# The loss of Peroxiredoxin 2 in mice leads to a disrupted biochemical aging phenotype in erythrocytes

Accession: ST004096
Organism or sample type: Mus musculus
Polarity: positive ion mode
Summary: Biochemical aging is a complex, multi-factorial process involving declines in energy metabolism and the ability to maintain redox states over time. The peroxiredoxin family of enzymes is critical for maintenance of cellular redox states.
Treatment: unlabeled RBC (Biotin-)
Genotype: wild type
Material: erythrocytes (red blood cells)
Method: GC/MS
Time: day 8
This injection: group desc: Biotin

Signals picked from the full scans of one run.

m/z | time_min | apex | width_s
100.1 | 4.74 | 1.1e6 | 2
83.1 | 4.74 | 1.0e6 | 2
196.7 | 4.74 | 1.0e6 | 2
149.1 | 4.74 | 9.0e5 | 2
131.1 | 4.74 | 8.6e5 | 1
81.1 | 4.74 | 6.9e5 | 2
195.1 | 4.74 | 5.2e5 | 1
269.2 | 4.74 | 4.4e5 | 2
50.9 | 4.74 | 4.4e5 | 2
73.0 | 4.75 | 1.1e8 | 1
58.1 | 4.75 | 2.1e7 | 2
70.1 | 4.75 | 1.2e7 | 1
57.1 | 4.75 | 1.2e7 | 2
84.1 | 4.75 | 5.8e6 | 1
71.1 | 4.75 | 4.6e6 | 1
170.1 | 4.75 | 3.3e6 | 2
59.1 | 4.75 | 3.2e6 | 1
76.1 | 4.75 | 3.1e6 | 2
55.1 | 4.75 | 2.8e6 | 2
126.3 | 4.75 | 2.0e6 | 1
197.2 | 4.75 | 1.8e6 | 2
54.1 | 4.75 | 1.8e6 | 1
63.0 | 4.75 | 1.7e6 | 1
143.0 | 4.75 | 1.6e6 | 2
196.1 | 4.75 | 1.0e6 | 2
107.0 | 4.75 | 9.3e5 | 2
68.0 | 4.75 | 8.5e5 | 1
119.3 | 4.75 | 7.4e5 | 1
50.4 | 4.75 | 7.2e5 | 1
104.0 | 4.75 | 5.9e5 | 2
97.1 | 4.75 | 5.5e5 | 1
60.1 | 4.75 | 4.7e5 | 2
53.2 | 4.75 | 4.6e5 | 1
135.1 | 4.75 | 4.5e5 | 1
61.1 | 4.75 | 4.4e5 | 2
169.1 | 4.75 | 3.8e5 | 2
64.0 | 4.75 | 3.7e5 | 1
96.1 | 4.75 | 3.4e5 | 2
62.0 | 4.75 | 3.4e5 | 1
82.1 | 4.75 | 3.3e5 | 2
90.0 | 4.75 | 3.2e5 | 1
147.1 | 4.76 | 1.7e6 | 1
190.2 | 4.76 | 5.1e5 | 1
116.1 | 4.76 | 8.8e6 | 1
146.5 | 4.76 | 5.4e5 | 2
115.2 | 4.77 | 1.1e6 | 1
170.1 | 4.78 | 4.5e5 | 1
75.0 | 4.86 | 9.4e5 | 1
67.1 | 4.86 | 7.8e5 | 1
55.1 | 4.86 | 7.0e5 | 1
82.1 | 4.86 | 6.3e5 | 1
81.1 | 4.86 | 4.3e5 | 1
59.1 | 4.86 | 4.0e5 | 1
83.1 | 4.86 | 3.4e5 | 1
143.1 | 4.89 | 2.2e6 | 1
70.1 | 4.89 | 4.6e5 | 1
72.1 | 4.89 | 4.3e5 | 2
188.2 | 4.89 | 3.7e5 | 1
195.2 | 4.90 | 6.1e5 | 1
146.0 | 4.92 | 3.6e5 | 1
101.2 | 4.92 | 3.2e5 | 2
102.0 | 4.93 | 8.0e6 | 1
73.0 | 4.93 | 7.0e6 | 1
147.1 | 4.93 | 2.9e6 | 1
146.6 | 4.93 | 1.2e6 | 2
204.2 | 4.93 | 6.4e5 | 1
72.1 | 4.93 | 5.9e5 | 2
66.1 | 4.93 | 4.0e5 | 1
59.1 | 4.93 | 3.9e5 | 2
176.3 | 4.93 | 3.5e5 | 1
58.1 | 4.93 | 3.3e5 | 1
131.0 | 4.93 | 3.0e5 | 1
130.2 | 5.02 | 4.4e5 | 1
188.2 | 5.02 | 4.2e5 | 1
174.1 | 5.02 | 3.0e5 | 1
74.1 | 5.02 | 3.3e5 | 1
267.0 | 5.04 | 3.7e5 | 1
158.2 | 5.09 | 8.7e5 | 1
116.1 | 5.09 | 4.3e5 | 1
86.1 | 5.10 | 1.3e6 | 1
191.2 | 5.13 | 4.1e5 | 1
146.7 | 5.32 | 3.4e5 | 2
91.1 | 5.33 | 3.0e6 | 1
92.1 | 5.33 | 1.8e6 | 1
148.2 | 5.33 | 8.2e5 | 2
77.0 | 5.33 | 4.2e5 | 4
65.1 | 5.33 | 3.1e5 | 1
90.3 | 5.33 | 4.0e5 | 1
73.0 | 5.43 | 5.8e6 | 1
221.1 | 5.43 | 2.1e6 | 1
248.2 | 5.43 | 6.7e5 | 1
225.1 | 5.43 | 5.5e5 | 1
336.2 | 5.43 | 5.1e5 | 1
151.1 | 5.43 | 3.5e5 | 1
72.2 | 5.43 | 6.1e5 | 2
126.1 | 5.46 | 4.5e5 | 2
58.1 | 5.47 | 4.0e5 | 1
73.0 | 5.57 | 5.3e6 | 1
221.1 | 5.57 | 2.8e6 | 1
225.1 | 5.57 | 1.5e6 | 1
248.1 | 5.57 | 1.0e6 | 1
147.1 | 5.57 | 9.7e5 | 2
207.1 | 5.57 | 8.2e5 | 2
77.1 | 5.57 | 4.9e5 | 2
220.4 | 5.57 | 4.8e5 | 1
224.1 | 5.57 | 3.9e5 | 1
168.1 | 5.57 | 3.1e5 | 1
205.2 | 5.57 | 3.0e5 | 2
100.1 | 5.57 | 3.0e5 | 1
72.1 | 5.57 | 4.9e5 | 1
198.1 | 5.63 | 1.2e6 | 1
77.0 | 5.63 | 5.3e5 | 3
73.0 | 5.64 | 3.7e6 | 2
147.1 | 5.64 | 1.9e6 | 2
192.1 | 5.64 | 4.9e5 | 1
103.1 | 5.64 | 4.2e5 | 1
151.1 | 5.64 | 4.0e5 | 1
174.2 | 5.64 | 3.2e5 | 1
72.0 | 5.64 | 4.9e5 | 1
72.5 | 5.73 | 3.2e5 | 1
144.2 | 5.74 | 3.7e5 | 1
211.0 | 5.79 | 8.4e5 | 1
73.0 | 5.82 | 2.0e6 | 1
174.2 | 5.82 | 1.9e6 | 1
147.1 | 5.99 | 3.1e6 | 2
189.2 | 5.99 | 1.5e6 | 2
171.1 | 5.99 | 8.4e5 | 1
146.1 | 5.99 | 5.3e5 | 2
66.0 | 5.99 | 4.0e5 | 1
74.1 | 5.99 | 3.5e5 | 2
73.0 | 5.99 | 1.3e6 | 3
100.1 | 6.13 | 9.1e5 | 1
170.2 | 6.14 | 4.7e5 | 1
313.0 | 6.19 | 1.7e6 | 1
297.8 | 6.20 | 8.3e6 | 1
295.7 | 6.20 | 2.0e6 | 1
282.1 | 6.20 | 1.0e6 | 1
65.1 | 6.20 | 3.9e5 | 1
224.0 | 6.20 | 3.2e5 | 1
299.0 | 6.20 | 1.7e8 | 1
73.0 | 6.20 | 5.7e7 | 1
314.1 | 6.20 | 1.7e7 | 1
133.0 | 6.20 | 1.1e7 | 1
283.1 | 6.20 | 9.2e6 | 1
207.1 | 6.20 | 8.4e6 | 1
211.0 | 6.20 | 8.1e6 | 1
193.1 | 6.20 | 5.9e6 | 1
147.1 | 6.20 | 5.8e6 | 1
191.1 | 6.20 | 5.4e6 | 1
296.7 | 6.20 | 4.3e6 | 1
225.1 | 6.20 | 3.5e6 | 1
91.1 | 6.20 | 3.4e6 | 1
92.1 | 6.20 | 2.5e6 | 1
131.1 | 6.20 | 2.2e6 | 1
210.2 | 6.20 | 2.2e6 | 1
59.1 | 6.20 | 2.1e6 | 1
189.1 | 6.20 | 1.9e6 | 1
119.0 | 6.20 | 1.8e6 | 1
205.1 | 6.20 | 1.8e6 | 1
181.0 | 6.20 | 1.7e6 | 1
192.1 | 6.20 | 1.6e6 | 1
77.0 | 6.20 | 1.5e6 | 1
221.1 | 6.20 | 1.4e6 | 1
312.3 | 6.20 | 1.4e6 | 1
117.0 | 6.20 | 1.3e6 | 1
137.0 | 6.20 | 1.2e6 | 1
71.1 | 6.20 | 1.1e6 | 2
294.8 | 6.20 | 1.1e6 | 1
269.1 | 6.20 | 1.0e6 | 1
103.0 | 6.20 | 1.0e6 | 1
132.0 | 6.20 | 1.0e6 | 1
190.2 | 6.20 | 1.0e6 | 1
121.0 | 6.20 | 1.0e6 | 1
206.2 | 6.20 | 9.7e5 | 1
105.0 | 6.20 | 9.6e5 | 1
151.0 | 6.20 | 8.9e5 | 1
179.0 | 6.20 | 8.0e5 | 1
162.2 | 6.20 | 7.9e5 | 1
165.0 | 6.20 | 6.6e5 | 1
293.0 | 6.20 | 6.2e5 | 1
70.1 | 6.20 | 6.1e5 | 1
267.1 | 6.20 | 5.9e5 | 1
136.0 | 6.20 | 5.9e5 | 1
61.1 | 6.20 | 5.8e5 | 1
116.1 | 6.20 | 5.7e5 | 1
167.0 | 6.20 | 5.7e5 | 1
57.1 | 6.20 | 5.4e5 | 1
291.9 | 6.20 | 5.1e5 | 1
58.1 | 6.20 | 5.1e5 | 1
146.0 | 6.20 | 5.0e5 | 2
253.1 | 6.20 | 4.6e5 | 1
311.6 | 6.20 | 4.5e5 | 2
145.3 | 6.20 | 4.3e5 | 1
163.1 | 6.20 | 4.3e5 | 1
89.0 | 6.20 | 4.2e5 | 1
55.1 | 6.20 | 4.2e5 | 1
281.1 | 6.20 | 4.1e5 | 1
123.0 | 6.20 | 4.1e5 | 1
120.1 | 6.20 | 4.1e5 | 1
104.0 | 6.20 | 4.0e5 | 1
